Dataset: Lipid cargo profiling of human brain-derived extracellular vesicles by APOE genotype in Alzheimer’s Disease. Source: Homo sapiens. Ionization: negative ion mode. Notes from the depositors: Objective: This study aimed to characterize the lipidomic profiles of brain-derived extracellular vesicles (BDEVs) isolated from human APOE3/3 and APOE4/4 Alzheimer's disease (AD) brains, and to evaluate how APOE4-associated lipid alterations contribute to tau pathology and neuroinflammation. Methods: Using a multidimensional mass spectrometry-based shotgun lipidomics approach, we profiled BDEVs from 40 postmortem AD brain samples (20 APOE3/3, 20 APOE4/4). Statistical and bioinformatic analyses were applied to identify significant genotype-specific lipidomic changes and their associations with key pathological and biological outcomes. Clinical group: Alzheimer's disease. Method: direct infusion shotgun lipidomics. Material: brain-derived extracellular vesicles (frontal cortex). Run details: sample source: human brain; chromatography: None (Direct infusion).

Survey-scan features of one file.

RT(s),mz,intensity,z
2,796.515,9.6e4,-
2,644.503,8.6e4,-
2,878.524,6.4e4,-
2,813.667,6.3e4,-
2,868.608,5.0e4,-
2,842.553,4.7e4,-
3,880.611,7.3e4,-
3,762.508,6.2e4,-
3,778.540,5.8e4,-
3,850.524,6.0e4,-
3,866.520,5.8e4,-
3,581.329,4.8e4,-
4,838.598,8.2e4,-
4,788.583,6.4e4,-
4,696.374,5.3e4,-
4,732.496,4.1e4,-
4,870.625,5.9e4,-
4,854.556,4.7e4,-
5,832.609,7.9e4,-
5,601.324,6.3e4,-
5,846.506,5.8e4,-
5,777.566,1.0e5,-
5,845.568,8.6e4,-
5,634.337,6.5e4,-
5,724.530,6.3e4,-
6,851.564,8.0e4,-
6,799.567,6.7e4,-
6,828.506,6.5e4,-
6,648.353,6.4e4,-
6,851.660,6.2e4,-
6,681.580,6.1e4,-
6,850.667,6.0e4,-
6,796.601,5.9e4,-
6,881.522,5.7e4,-
6,745.523,5.6e4,-
6,776.438,5.2e4,-
6,622.373,7.7e4,-
6,779.521,6.1e4,-
6,664.349,5.9e4,-
7,715.511,5.6e4,-
7,650.368,7.9e4,-
7,845.612,6.8e4,-
7,821.536,5.1e4,-
7,593.044,4.7e4,-
8,729.564,9.7e4,-
8,805.544,8.9e4,-
8,860.657,8.4e4,-
8,974.790,8.0e4,-
8,737.512,6.6e4,-
8,652.384,6.3e4,-
8,731.488,6.1e4,-
8,608.321,5.9e4,-
8,721.504,5.5e4,-
8,808.512,5.1e4,-
8,845.539,9.6e4,-
8,588.331,5.7e4,-
8,770.571,5.7e4,-
8,960.937,4.6e4,-
9,882.514,9.5e4,-
9,812.510,8.7e4,-
9,896.567,5.9e4,-
9,641.351,5.7e4,-
9,755.580,5.7e4,-
9,744.484,5.6e4,-
9,560.300,5.3e4,-
9,783.537,5.1e4,-
9,749.513,4.6e4,-
9,728.525,9.8e4,-
9,830.593,8.6e4,-
9,804.570,6.6e4,-
9,827.522,6.3e4,-
9,659.948,5.6e4,-
9,792.938,4.7e4,-
9,744.447,4.6e4,-
10,876.590,9.0e4,-
10,805.504,6.8e4,-
10,681.525,6.5e4,-
10,838.596,5.8e4,-
10,754.518,5.3e4,-
10,668.577,4.5e4,-
10,779.521,7.4e4,-
10,692.415,5.0e4,-
10,561.109,4.1e4,-
11,916.522,5.3e4,-
11,608.358,3.5e4,-
12,807.538,5.4e4,-
15,564.295,4.7e4,-
15,756.519,9.4e4,-
15,916.621,7.7e4,-
15,850.524,7.6e4,-
15,648.353,7.2e4,-
15,668.577,6.9e4,-
15,737.511,6.0e4,-
15,779.562,6.0e4,-
16,840.536,9.0e4,-
16,772.517,8.3e4,-
16,890.603,7.9e4,-
16,714.503,7.7e4,-
16,866.520,7.3e4,-
16,837.624,7.1e4,-
16,949.530,6.6e4,-
16,762.507,6.5e4,-
16,729.528,6.1e4,-
16,727.493,5.7e4,-
16,557.321,5.3e4,-
16,608.321,5.1e4,-
16,739.005,4.8e4,-
16,769.519,7.4e4,-
16,591.404,6.4e4,-
16,970.942,5.8e4,-
16,845.612,5.7e4,-
16,842.553,5.7e4,-
16,818.629,5.5e4,-
16,678.436,5.4e4,-
16,601.324,4.2e4,-
17,868.608,6.0e4,-
17,823.533,9.8e4,-
17,868.535,6.0e4,-
17,943.805,5.8e4,-
17,819.492,5.7e4,-
17,745.523,5.6e4,-
17,602.530,5.6e4,-
17,661.548,5.1e4,-
17,805.504,5.1e4,-
18,813.585,8.5e4,-
18,846.505,7.2e4,-
18,779.521,6.9e4,-
18,793.560,6.2e4,-
18,960.937,5.9e4,-
18,692.944,5.6e4,-
18,804.571,5.4e4,-
18,833.649,5.3e4,-
18,902.546,5.3e4,-
18,715.005,7.1e4,-
18,870.516,6.7e4,-
18,620.358,5.7e4,-
18,561.109,4.9e4,-
19,710.624,7.3e4,-
19,858.550,6.4e4,-
19,881.521,6.3e4,-
19,860.538,8.2e4,-
20,830.555,7.6e4,-
20,851.659,7.6e4,-
20,874.584,6.7e4,-
20,769.503,5.6e4,-
20,724.530,6.3e4,-
21,847.663,9.7e4,-
21,854.503,9.6e4,1
21,890.687,7.7e4,-
21,670.592,7.2e4,-
21,778.540,6.8e4,-
21,781.521,4.5e4,-
21,860.675,8.3e4,-
21,799.567,7.7e4,-
21,818.629,6.4e4,-
21,652.384,6.4e4,-
21,884.570,6.3e4,-
22,765.527,7.3e4,-
22,811.548,5.8e4,-
22,783.537,4.8e4,-
23,890.603,9.4e4,-
23,714.502,8.3e4,-
23,643.556,7.9e4,-
23,769.519,7.8e4,-
23,782.569,7.5e4,-
23,919.676,6.9e4,-
23,769.573,6.5e4,-
23,828.506,6.5e4,-
23,721.504,5.9e4,-
23,819.616,5.7e4,-
23,831.524,5.6e4,-
23,638.368,5.0e4,-
23,661.548,5.0e4,-
23,561.109,4.9e4,-
24,818.532,9.7e4,-
24,828.579,8.8e4,-
24,756.557,8.3e4,-
24,819.493,7.4e4,-
24,974.791,7.3e4,-
24,622.373,7.1e4,-
24,808.511,6.5e4,-
24,659.948,6.4e4,-
24,813.513,6.2e4,-
24,557.321,5.6e4,-
24,886.511,5.5e4,-
24,856.645,4.9e4,-
24,918.542,4.3e4,-
24,784.515,1.0e5,-
24,859.629,8.2e4,-
24,860.657,8.1e4,-
24,742.941,8.1e4,-
24,877.656,8.1e4,-
24,799.533,8.0e4,-
24,863.613,7.9e4,-
24,804.517,7.9e4,-
24,714.302,7.6e4,-
24,879.671,7.2e4,-
24,754.517,7.0e4,-
24,556.305,6.9e4,-
24,714.508,6.9e4,-
